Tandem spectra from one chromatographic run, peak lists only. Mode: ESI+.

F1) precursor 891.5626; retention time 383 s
194.0843 13
423.2261 13
443.2227 5
537.2261 4
539.2410 100
540.2488 12
553.2480 5
571.2584 18
572.2658 5
611.2841 11
612.2589 30
613.2681 34
614.2784 14
615.2679 12

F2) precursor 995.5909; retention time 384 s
253.0973 36
253.1333 34
281.0995 17
281.1278 100
299.1435 26
404.2129 27
610.2189 36
611.2286 17
642.2595 18
653.2256 64
654.2410 26
685.2518 70
686.2703 21
963.5815 18

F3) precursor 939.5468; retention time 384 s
497.1812 20
525.2169 27
526.2173 24
555.1876 16
556.1948 89
557.1967 50
601.2298 76
602.2323 73
603.2310 41
629.2245 100
630.2272 56
631.2255 18
661.2503 32
662.2532 19

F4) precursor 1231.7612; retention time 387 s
219.1778 100
220.1795 17
259.1694 54
260.1772 48
261.1779 12
369.2091 25
413.2358 22
427.2524 11
703.4312 24
1118.6576 11
1157.7107 28
1158.7186 21
1198.7896 21
1199.7871 22

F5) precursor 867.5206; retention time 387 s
95.0864 5
108.0876 5
124.0813 5
136.0006 5
381.3134 5
398.1114 6
519.2993 11
521.3159 11
531.2470 7
591.2598 100
682.6719 7
799.5342 88
800.5374 57
801.5451 7

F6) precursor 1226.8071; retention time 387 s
163.1117 2
188.0834 3
203.1066 18
204.1099 2
217.1589 2
219.1745 9
259.1690 100
260.1724 17

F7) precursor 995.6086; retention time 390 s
583.2527 46
584.2717 24
598.2875 28
613.3133 33
625.2653 49
657.2933 89
658.2960 34
685.2969 32
716.3046 79
717.3098 70
718.3215 26
963.5832 66
964.5942 39
995.6097 100

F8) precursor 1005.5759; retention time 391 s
553.2314 13
554.2266 38
555.2435 6
556.1923 26
629.2262 30
630.2552 5
659.3632 12
661.2604 7
681.3580 19
908.5507 7
909.5616 7
937.5874 100
938.5875 66
939.6051 17

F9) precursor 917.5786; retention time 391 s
465.2284 35
503.2440 100
504.2472 39
521.2545 36
552.2722 43
565.2445 76
579.2599 82
580.2643 42
607.2543 52
639.2814 93
640.2854 43
885.5535 45
886.5567 35
917.5790 42

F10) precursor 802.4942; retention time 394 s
89.0606 4
102.0685 9
117.0919 7
402.1856 4
428.1676 12
430.1843 9
446.1719 21
456.1553 24
457.1654 7
474.1663 44
475.1712 16
524.2021 100
525.2053 35
526.2157 4

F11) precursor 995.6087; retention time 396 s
523.2352 20
583.2571 50
584.2635 21
598.2917 25
625.2771 36
657.2904 78
658.3044 23
685.2959 36
686.3011 26
716.3054 82
717.3120 60
963.5836 51
964.5833 61
995.6111 100

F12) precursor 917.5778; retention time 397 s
503.2442 91
504.2476 34
552.2717 47
565.2448 72
579.2601 77
580.2649 37
607.2543 63
621.2709 80
622.2742 31
639.2819 100
640.2842 48
885.5531 49
886.5565 41
917.5770 49

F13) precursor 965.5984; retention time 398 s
536.2438 34
537.2449 19
567.2638 18
595.2574 32
596.2589 24
627.2808 19
655.2780 64
656.2785 28
686.2946 59
687.3011 62
688.3069 23
933.5732 39
934.5759 26
965.6005 100

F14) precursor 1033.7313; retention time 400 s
81.0701 14
83.0865 7
95.0865 13
123.1184 6
134.9818 100
347.2202 36
459.2254 7
575.5006 17
597.4852 79
598.4888 34
693.2180 12
709.4777 60
710.4796 29
725.2532 6

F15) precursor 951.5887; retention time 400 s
495.2472 29
538.2348 34
539.2383 38
581.2488 39
597.2321 79
598.2508 38
641.2628 41
643.2186 41
672.2896 24
673.2898 33
859.5574 35
860.5550 21
883.4709 20
951.5917 100

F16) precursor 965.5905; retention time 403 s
536.2412 40
563.2394 19
567.2636 21
595.2592 47
596.2640 26
627.2901 22
655.2766 51
656.2824 30
686.2976 50
687.3006 47
688.3143 21
933.5745 26
934.5806 26
965.6009 100

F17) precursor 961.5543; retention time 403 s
539.1676 4
539.2419 100
540.2449 38
541.2521 7
561.2238 13
562.2374 5
615.2664 6
619.2420 5
620.2401 2
893.5533 10
894.5634 10
916.5549 2

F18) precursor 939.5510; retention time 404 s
497.1816 18
498.1841 8
524.1646 6
556.1959 100
557.1977 56
558.1964 18
569.2051 9
597.1982 7
629.2252 84
630.2278 47
631.2264 15
661.2520 25
662.2556 15
663.2508 6

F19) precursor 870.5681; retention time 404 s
459.2174 12
460.2241 11
461.2321 9
492.2520 3
505.2192 3
519.2382 4
520.2430 2
533.2546 100
534.2576 23
592.2681 30
593.2756 87
594.2790 19

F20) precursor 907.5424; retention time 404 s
525.2241 12
526.2352 4
553.2206 100
554.2250 43
555.2279 13
569.2506 3
579.2294 3
596.2376 8
597.2380 8
628.2635 8
629.2521 24
630.2676 8
631.2508 3
801.5621 11

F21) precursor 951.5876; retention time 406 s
495.2438 17
538.2213 49
539.2274 37
579.2295 11
581.2485 30
597.2345 100
598.2385 52
599.2529 11
613.2784 21
641.2754 11
672.2916 25
673.2949 20
859.5490 11
951.5910 92

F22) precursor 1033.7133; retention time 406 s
81.0707 12
95.0865 16
134.9818 100
347.2193 38
348.2275 5
441.2086 5
453.2445 4
459.2212 16
575.5059 19
576.5151 5
597.4870 73
598.4898 33
709.4807 61
710.4793 31

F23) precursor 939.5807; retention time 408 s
405.1364 6
497.1821 21
498.1844 9
556.1957 100
557.1979 50
558.1965 17
569.2045 9
629.2249 83
630.2277 48
631.2266 17
659.3633 10
661.2515 26
662.2532 16
683.3610 17

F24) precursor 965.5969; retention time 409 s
536.2504 28
563.2359 8
595.2573 35
596.2638 9
601.2295 32
627.2909 9
655.2873 29
656.2822 12
686.2889 39
687.3021 34
688.3165 19
933.5757 29
934.5807 15
965.6047 100

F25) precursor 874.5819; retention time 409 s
460.2214 15
461.2271 20
462.2328 15
463.2381 7
533.2542 31
534.2574 92
535.2603 93
536.2631 24
592.2672 7
593.2728 43
594.2775 100
595.2812 100
596.2839 29
874.5822 43

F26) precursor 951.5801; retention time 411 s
163.1117 21
482.2380 14
538.2203 31
539.2234 27
563.2274 29
580.2310 21
581.2383 22
597.2354 100
598.2386 56
613.2648 21
641.2589 22
672.2915 19
673.2796 22
951.5855 46

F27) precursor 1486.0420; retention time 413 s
510.2025 2
539.1279 3
539.1641 3
539.2415 100
540.2447 28
541.2552 2
615.2577 5
616.2742 2
893.5531 19
894.5574 11

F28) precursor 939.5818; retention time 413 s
405.1365 11
497.1813 18
556.1955 100
557.1979 52
558.1962 15
569.2050 10
629.2254 89
630.2280 52
631.2263 19
659.3600 16
661.2558 32
662.2561 17
683.3611 32
684.3655 13

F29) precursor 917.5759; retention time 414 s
503.2446 40
547.2304 37
551.2662 100
552.2714 61
565.2457 37
579.2608 43
589.2429 46
606.2479 48
607.2546 96
608.2557 44
639.2825 58
640.2823 32
885.5514 36
886.5591 33

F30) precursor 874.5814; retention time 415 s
460.2213 12
461.2268 15
462.2328 11
463.2385 5
533.2542 28
534.2573 83
535.2603 86
536.2630 23
592.2671 6
593.2727 41
594.2773 100
595.2812 95
596.2839 25
874.5820 37

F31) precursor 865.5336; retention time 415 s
81.0707 5
459.2176 11
460.2249 11
461.2427 7
520.2515 5
533.2547 92
534.2580 32
535.2719 6
592.2684 32
593.2756 100
594.2783 34
595.2897 3
638.4949 3
865.5214 36

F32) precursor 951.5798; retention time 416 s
484.2559 16
495.2411 23
538.2209 35
539.2264 29
553.2528 15
580.2442 17
581.2358 24
597.2335 100
598.2386 44
613.2689 23
641.2637 23
672.2838 28
673.2871 20
951.5869 55

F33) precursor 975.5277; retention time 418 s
524.2249 2
525.2281 14
526.2383 6
553.2209 100
554.2249 45
555.2339 5
575.1999 12
576.2179 7
629.2357 10
630.2510 7
633.2206 3
907.5267 14
908.5374 11

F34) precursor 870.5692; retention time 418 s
459.2172 12
460.2242 9
461.2319 8
492.2515 3
505.2169 3
519.2382 4
533.2545 100
534.2574 23
592.2679 31
593.2755 92
594.2789 21

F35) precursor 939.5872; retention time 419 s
497.1818 20
498.1835 10
556.1956 100
557.1976 53
558.1961 18
569.2039 9
629.2249 79
630.2270 47
631.2261 17
659.3608 10
661.2518 26
662.2530 14
683.3600 18
939.6008 60

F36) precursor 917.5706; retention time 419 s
503.2418 34
551.2653 91
552.2711 63
565.2560 27
579.2639 42
606.2471 58
607.2551 89
608.2570 30
621.2749 28
639.2651 100
640.2788 46
885.5507 50
886.5499 30
917.5681 33

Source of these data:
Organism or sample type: Zea mays with Bacillus subtilis
Instrument: Q-Exactive
Preparation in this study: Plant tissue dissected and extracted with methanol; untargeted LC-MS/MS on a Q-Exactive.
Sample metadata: material: corn plant tissue; extract: methanol; treatment: Bacillus subtilis inoculation
Data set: Corn-Bacillus Interaction V
